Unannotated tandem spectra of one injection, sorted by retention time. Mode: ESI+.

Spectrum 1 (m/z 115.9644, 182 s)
m/z  Rel. Int.
56.9655  999
62.0244  64
71.0296  600
72.0284  121
72.9377  82
74.9380  194
79.0183  66
80.0349  75
82.0142  142
84.9601  142
91.0014  70
91.9999  68
92.9993  59
100.0246  99

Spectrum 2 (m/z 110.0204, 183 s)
m/z  Rel. Int.
56.9655  443
60.0451  77
70.0131  183
70.9810  69
71.0296  102
77.9992  62
78.9995  64
79.0183  411
87.0044  290
88.0046  999
88.0234  184
89.0022  74
97.0098  347
98.0074  29

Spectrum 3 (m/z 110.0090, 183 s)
m/z  Rel. Int.
56.9655  441
60.0450  66
70.0131  187
70.9809  73
71.0296  102
77.0134  27
77.9992  55
79.0183  415
87.0044  317
88.0046  999
88.0234  183
89.0022  74
91.0014  33
97.0098  326

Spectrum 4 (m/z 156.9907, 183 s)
m/z  Rel. Int.
56.9655  240
72.9376  153
74.9380  172
82.0142  291
84.0117  99
84.9601  999
97.9916  113
98.9756  74
100.0246  358
101.0253  82
102.0221  122
113.9637  278
115.9641  637
116.9619  91

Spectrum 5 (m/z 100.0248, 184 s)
m/z  Rel. Int.
56.9654  999
58.9614  22
60.9583  48
70.0131  150
71.0296  28
79.0183  321
82.0141  91
87.0043  21
88.0046  131
88.0234  78
89.0022  65
97.0097  35
98.0074  17
100.0245  89

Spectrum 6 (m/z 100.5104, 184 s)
m/z  Rel. Int.
56.9655  999
60.9583  31
61.0079  34
70.0131  268
70.9810  12
79.0183  520
82.0142  42
88.0047  36
88.0235  152
89.0023  20
97.0098  11

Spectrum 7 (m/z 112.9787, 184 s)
m/z  Rel. Int.
56.9655  864
70.0131  302
70.9810  626
71.0296  999
72.9376  476
79.0183  650
82.0142  497
88.0046  643
88.0234  236
89.0023  560
91.0014  341
97.0098  206
98.0075  216
100.0246  309

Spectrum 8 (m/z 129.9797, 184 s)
m/z  Rel. Int.
56.9655  999
57.9354  67
70.9809  567
72.9376  96
82.0142  85
88.0046  691
88.0234  96
88.9912  66
97.0098  261
100.0246  69
113.9637  99
114.9563  102
115.9641  229
116.9719  352

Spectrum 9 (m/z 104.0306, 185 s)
m/z  Rel. Int.
56.9655  999
60.0814  165
60.9583  82
61.0079  22
70.0131  220
70.9810  45
71.0297  53
79.0183  449
80.0349  27
81.0147  39
82.0143  25
84.9601  54
87.0044  75
88.0235  148

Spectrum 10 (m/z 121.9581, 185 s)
m/z  Rel. Int.
56.9655  431
61.0079  59
70.0131  480
70.9810  27
79.0183  999
80.9317  41
82.0142  473
84.9600  24
86.0261  18
88.0235  275
100.0246  347
118.0349  31
121.9578  16

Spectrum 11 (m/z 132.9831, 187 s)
m/z  Rel. Int.
56.9654  374
72.9376  657
74.9380  415
82.0142  473
88.0046  999
89.0023  579
97.0098  370
98.0074  230
100.0245  469
113.9637  348
115.9641  653
116.9720  179
117.9595  186
118.9673  255

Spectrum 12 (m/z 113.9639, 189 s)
m/z  Rel. Int.
56.9655  514
70.0131  157
70.9810  213
71.0296  999
72.0284  125
72.9376  965
79.0183  379
80.0348  128
82.0142  356
88.0235  133
89.0023  311
91.0014  296
91.9999  160
100.0246  233

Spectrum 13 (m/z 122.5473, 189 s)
m/z  Rel. Int.
56.9655  425
61.0079  59
70.0131  492
70.9809  23
79.0183  999
80.9317  36
82.0142  422
82.9286  23
83.0147  51
86.0261  19
88.0235  312
100.0246  333
101.0253  35
118.0349  31

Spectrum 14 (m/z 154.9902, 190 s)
m/z  Rel. Int.
56.9655  43
70.9809  57
72.9376  455
82.0142  276
83.0147  36
84.9380  34
90.9480  34
100.0246  223
112.9668  30
113.9637  999
114.0400  48
114.9658  30
115.9640  80
131.9741  121

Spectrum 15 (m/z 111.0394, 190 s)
m/z  Rel. Int.
56.9655  316
60.0451  35
70.0131  76
70.9423  35
70.9810  320
77.9992  102
78.9995  68
79.0183  187
87.0044  588
88.0046  999
89.0023  423
96.0097  50
97.0098  308
98.0075  149

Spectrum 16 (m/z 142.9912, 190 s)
m/z  Rel. Int.
59.9309  76
70.9809  64
82.0142  231
84.0117  86
84.9601  999
100.0246  187
100.9570  81
101.9501  58
102.0221  70
114.9563  58
116.9719  185
118.9673  567
120.9648  86
139.9877  76

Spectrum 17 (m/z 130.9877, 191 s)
m/z  Rel. Int.
56.9654  746
70.9809  418
72.9376  970
82.0142  364
87.0044  162
88.0046  999
89.0023  370
97.0098  319
98.0075  136
100.0245  340
113.9637  649
115.9641  297
116.9719  369
118.9673  144

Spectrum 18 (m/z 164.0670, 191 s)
m/z  Rel. Int.
82.0142  684
83.0147  88
84.9601  109
100.0246  999
101.0253  133
116.9517  54
118.0349  172
118.9673  40
121.9578  190
123.0402  83
123.9547  147
140.9722  57
142.9666  591
164.0701  47

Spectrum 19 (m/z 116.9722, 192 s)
m/z  Rel. Int.
56.9655  999
57.9355  70
70.0131  318
72.0284  84
74.9381  208
76.9334  110
79.0183  731
82.0142  174
84.9601  135
88.0235  232
91.9999  34
92.9993  48
100.0246  159
116.9720  109

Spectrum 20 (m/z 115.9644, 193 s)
m/z  Rel. Int.
56.9655  999
57.9355  89
62.0244  70
71.0296  601
72.0284  115
72.9376  528
74.9380  307
79.0183  72
80.0348  94
82.0142  139
84.9601  169
91.0014  68
91.9999  71
100.0246  102

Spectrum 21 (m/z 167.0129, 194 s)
m/z  Rel. Int.
72.9376  39
83.9302  43
84.0118  37
84.9381  47
84.9601  999
102.0221  34
102.9705  35
113.9637  107
124.9563  38
125.9641  90
125.9859  88
127.9792  59
142.9667  410
143.9664  61

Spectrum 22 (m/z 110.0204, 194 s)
m/z  Rel. Int.
56.9655  189
70.0131  64
71.0296  36
72.9376  49
77.9992  199
78.9994  46
79.0183  174
85.0072  191
86.0066  57
87.0044  999
88.0046  734
89.0022  59
96.0096  79
97.0098  275

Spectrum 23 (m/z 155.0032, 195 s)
m/z  Rel. Int.
56.9655  28
70.9810  25
72.9376  461
82.0142  139
83.9302  28
84.9380  44
90.9480  42
100.0246  116
113.9637  999
114.0400  27
114.9656  28
115.9640  70
125.9641  28
131.9741  123

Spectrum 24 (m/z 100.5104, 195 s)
m/z  Rel. Int.
56.9654  999
60.9583  30
61.0079  33
70.0131  252
70.9810  13
72.9376  13
79.0183  543
82.0142  38
87.0044  36
88.0046  64
88.0235  167
89.0023  33
97.0097  15
98.0075  12

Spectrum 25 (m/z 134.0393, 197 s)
m/z  Rel. Int.
56.9654  372
72.9376  999
74.9380  375
82.0142  187
84.9601  470
89.0023  490
98.0075  215
100.0246  284
111.0233  392
113.9637  503
115.9641  397
117.9595  201
120.0236  488
134.0390  242

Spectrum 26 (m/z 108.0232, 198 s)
m/z  Rel. Int.
56.9655  264
70.0131  66
76.0020  50
77.9992  87
79.0183  160
85.0072  999
86.0066  187
87.0044  452
88.0046  191
88.0235  60
89.0023  103
94.0124  98
96.0097  40
97.0098  64

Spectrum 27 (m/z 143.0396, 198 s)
m/z  Rel. Int.
56.9429  59
79.0183  73
82.0142  154
84.0117  64
84.9601  999
100.0246  138
101.9501  70
102.0133  67
111.9684  60
113.9637  102
116.9719  104
118.9673  393
120.0236  235
120.9648  72

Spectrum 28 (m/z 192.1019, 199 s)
m/z  Rel. Int.
84.9601  237
101.9501  880
105.9631  736
107.9600  609
110.0088  328
111.9684  280
114.9563  308
119.9604  264
128.0191  999
146.9740  372
149.9525  222
160.9867  191
169.9900  503
192.1016  637

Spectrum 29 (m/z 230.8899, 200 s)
m/z  Rel. Int.
56.9654  84
84.9601  999
102.9706  81
113.9639  108
158.9275  151
164.9828  271
174.8997  149
176.9380  104
186.9221  127
188.9560  74
192.9105  212
204.9333  145
208.9541  237
210.9210  80

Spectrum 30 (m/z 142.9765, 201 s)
m/z  Rel. Int.
56.9429  67
60.9871  63
79.0183  67
82.0142  180
84.0117  61
84.9601  999
100.0246  146
101.9501  65
102.0132  145
111.9685  72
113.9637  108
116.9719  118
118.9674  380
120.0236  471

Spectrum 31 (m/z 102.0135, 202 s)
m/z  Rel. Int.
56.9655  999
60.9583  22
60.9871  10
61.0079  31
70.0131  252
70.9810  26
71.0297  18
79.0183  531
82.0142  26
84.9601  52
85.0072  133
88.0235  166
89.0023  17
100.0246  17

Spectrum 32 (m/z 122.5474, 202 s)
m/z  Rel. Int.
56.9655  388
61.0079  38
70.0131  426
70.9809  15
79.0183  999
80.9317  18
82.0142  362
83.0147  43
84.9601  20
86.0261  24
88.0235  324
100.0246  314
101.0252  40
118.0349  31

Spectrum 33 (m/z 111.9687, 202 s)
m/z  Rel. Int.
56.9655  321
70.0131  119
70.9424  101
70.9810  216
72.9377  283
77.9992  185
79.0183  273
87.0044  999
88.0046  513
88.0234  115
89.0023  285
96.0096  95
97.0098  193
98.0075  79

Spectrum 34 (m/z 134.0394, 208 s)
m/z  Rel. Int.
56.9655  123
60.9871  129
72.9376  902
78.9975  221
84.9601  215
89.0023  170
93.0130  181
97.0079  187
102.0132  297
111.0234  773
113.9637  432
115.9641  114
120.0236  999
134.0391  533

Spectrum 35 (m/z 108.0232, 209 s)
m/z  Rel. Int.
56.9654  218
70.0130  49
72.9376  64
77.0016  64
77.9992  184
79.0183  120
85.0072  801
86.0067  371
87.0044  999
88.0045  180
89.0023  96
94.0123  96
96.0096  85
97.0098  60

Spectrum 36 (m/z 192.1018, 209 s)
m/z  Rel. Int.
101.9501  746
105.9632  615
107.9601  500
110.0088  287
111.9684  317
113.9637  410
114.9564  262
128.0192  864
128.9507  389
130.9662  291
148.9768  323
149.9400  248
170.9728  245
192.1016  999

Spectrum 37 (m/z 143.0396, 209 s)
m/z  Rel. Int.
56.9429  141
60.9871  79
72.9376  135
78.9975  69
82.0142  121
84.9601  999
100.0246  87
102.0133  182
111.9685  89
113.9638  255
116.9720  71
118.9674  249
120.0236  642
121.9661  165

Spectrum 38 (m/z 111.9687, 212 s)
m/z  Rel. Int.
56.9655  142
70.0131  55
70.9424  124
70.9810  118
72.9377  404
77.9992  195
79.0183  110
87.0044  999
88.0046  265
88.0235  52
89.0023  109
96.0096  95
97.0098  123
98.0075  58

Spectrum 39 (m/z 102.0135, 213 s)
m/z  Rel. Int.
56.9655  999
60.9583  24
60.9871  23
61.0079  26
70.0131  223
70.9810  25
72.9377  18
79.0183  552
82.0142  24
84.9601  101
85.0072  87
88.0235  187
89.0023  19
100.0247  17

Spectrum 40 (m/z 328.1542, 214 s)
m/z  Rel. Int.
84.9601  134
90.9770  83
98.9845  999
174.9920  72
208.8833  71
219.8970  85
226.8932  83
236.8776  124
237.9080  226
254.8882  100
264.8723  302
282.8831  114
313.1308  100
328.1538  586

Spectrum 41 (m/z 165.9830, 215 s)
m/z  Rel. Int.
70.9423  19
82.0142  56
84.0117  19
84.9601  999
100.0246  64
102.0221  24
102.9705  42
111.9685  60
125.9641  34
125.9858  101
126.9554  23
142.9667  220
143.9663  26
143.9956  32

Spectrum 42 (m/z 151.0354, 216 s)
m/z  Rel. Int.
68.9827  158
70.9424  283
82.0142  281
86.9931  150
90.9036  234
100.0246  352
110.0088  395
111.9685  668
113.9638  183
128.0192  999
129.0201  157
129.9788  120
131.9297  231
149.0233  172

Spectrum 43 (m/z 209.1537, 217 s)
m/z  Rel. Int.
72.9376  169
84.9601  999
90.9770  104
113.9638  484
125.9861  322
127.9792  651
128.9506  282
131.9742  106
143.9965  130
145.0092  384
145.9663  92
145.9897  396
146.9610  110
163.0190  109

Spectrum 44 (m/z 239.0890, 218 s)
m/z  Rel. Int.
84.9601  999
90.9770  158
113.9638  349
128.9507  246
130.9663  307
148.9769  375
156.9582  158
158.9484  314
174.9684  236
176.9589  697
197.9844  298
216.9501  170
224.9260  145
239.0885  368

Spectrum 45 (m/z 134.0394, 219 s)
m/z  Rel. Int.
56.9655  76
72.9377  999
78.9975  127
84.9601  178
89.0024  94
90.9480  149
93.0129  93
97.0079  134
102.0132  160
111.0234  520
113.9637  500
120.0236  637
131.9741  92
134.0391  337

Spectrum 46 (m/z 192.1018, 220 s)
m/z  Rel. Int.
101.9501  428
105.9632  418
107.9601  382
111.9685  370
113.9638  487
128.0192  783
128.9507  543
130.9663  364
131.9297  260
141.9701  323
148.9768  387
149.9401  289
170.9729  385
192.1016  999

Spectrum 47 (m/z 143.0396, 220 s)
m/z  Rel. Int.
56.9429  226
60.9871  65
70.9424  62
72.9377  204
82.0142  98
84.9601  999
97.9690  88
100.0247  86
102.0134  161
111.9686  111
113.9638  372
118.9674  199
120.0237  503
121.9662  178

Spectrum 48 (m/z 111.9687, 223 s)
m/z  Rel. Int.
56.9655  61
70.9424  130
70.9584  45
70.9810  58
72.9377  341
77.9993  175
79.0183  76
87.0044  999
88.0046  162
89.0023  69
90.9481  44
96.0097  77
97.0099  59
98.0076  30

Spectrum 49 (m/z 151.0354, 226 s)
m/z  Rel. Int.
68.9827  167
70.9424  339
82.0142  290
86.9931  134
90.9036  328
100.0246  312
110.0088  408
111.9685  762
113.9637  205
128.0192  999
129.0203  149
131.9297  313
133.9267  150
149.0231  183

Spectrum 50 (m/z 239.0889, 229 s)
m/z  Rel. Int.
84.9601  999
90.9769  144
113.9638  381
128.9507  376
130.9664  396
148.9768  479
155.9740  175
156.9585  221
158.9486  479
174.9688  324
176.9589  976
197.9845  475
224.9267  209
239.0884  366

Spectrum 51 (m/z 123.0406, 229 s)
m/z  Rel. Int.
56.9655  345
62.9297  43
64.9279  26
70.0131  322
72.9376  41
79.0183  999
82.0142  423
83.0147  48
86.0261  26
88.0235  391
95.0495  27
100.0246  527
101.0253  68
118.0350  78

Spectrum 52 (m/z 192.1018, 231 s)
m/z  Rel. Int.
101.9501  542
105.9632  538
107.9601  430
111.9685  553
113.9637  744
128.0192  999
128.9506  947
130.9662  668
131.9297  496
141.9701  565
148.9768  779
149.9408  476
170.9728  734
192.1015  938

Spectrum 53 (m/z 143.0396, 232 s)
m/z  Rel. Int.
56.9429  339
70.9423  86
72.9376  315
74.9533  70
82.0142  87
84.9601  999
97.9691  139
100.0245  73
102.0133  163
111.9685  135
113.9637  615
118.9674  169
120.0236  487
121.9662  176

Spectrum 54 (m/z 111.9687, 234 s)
m/z  Rel. Int.
56.9655  57
70.9424  129
70.9584  48
70.9810  36
71.9407  27
72.9377  420
77.9992  181
79.0182  37
87.0044  999
88.0045  118
89.0024  80
90.9481  46
96.0096  95
97.0097  47

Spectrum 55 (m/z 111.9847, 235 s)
m/z  Rel. Int.
55.9351  25
56.9655  51
70.9424  145
70.9585  51
70.9810  32
72.9377  496
77.9992  167
79.0183  42
87.0044  999
88.0045  119
89.0024  50
90.9480  38
96.0096  96
97.0100  43

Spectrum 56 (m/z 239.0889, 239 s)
m/z  Rel. Int.
84.9601  568
113.9637  284
128.9507  310
130.9662  396
146.9614  117
148.9767  520
155.9741  132
156.9583  228
158.9485  479
174.9684  273
176.9590  999
197.9846  398
224.9268  212
239.0884  261

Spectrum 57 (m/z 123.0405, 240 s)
m/z  Rel. Int.
56.9655  362
62.9297  48
64.9279  38
70.0131  293
72.9376  53
79.0183  999
81.0147  31
82.0142  467
83.0147  59
88.0235  420
95.0494  31
100.0246  616
101.0253  78
118.0350  96

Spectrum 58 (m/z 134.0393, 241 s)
m/z  Rel. Int.
72.9376  999
73.9381  66
78.9975  57
84.9601  95
89.0023  57
90.9480  171
92.9005  52
97.0078  82
102.0132  67
111.0234  258
113.9637  490
120.0236  320
131.9741  96
134.0390  163

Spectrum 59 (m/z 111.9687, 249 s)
m/z  Rel. Int.
55.9351  19
56.9655  39
70.9424  123
70.9584  47
72.9376  352
77.9992  193
79.0184  20
87.0044  999
88.0045  75
89.0021  27
90.9481  39
94.0123  17
96.0096  85
97.0098  35

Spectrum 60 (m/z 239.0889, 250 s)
m/z  Rel. Int.
72.9376  81
84.9601  343
113.9637  255
128.9506  327
130.9663  362
148.9767  509
156.9584  211
158.9484  490
174.9684  301
176.9590  999
192.9789  81
197.9844  404
224.9265  176
239.0880  197

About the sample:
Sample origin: Nelumbo nucifera
MS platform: Q Exactive
Study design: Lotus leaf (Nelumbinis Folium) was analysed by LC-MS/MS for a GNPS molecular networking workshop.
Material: leaf
Method: Q Exactive
Dataset: Workshop molecular network
Tags: Lotus leaf (Nelumbinis Folium), GNPS
Accession: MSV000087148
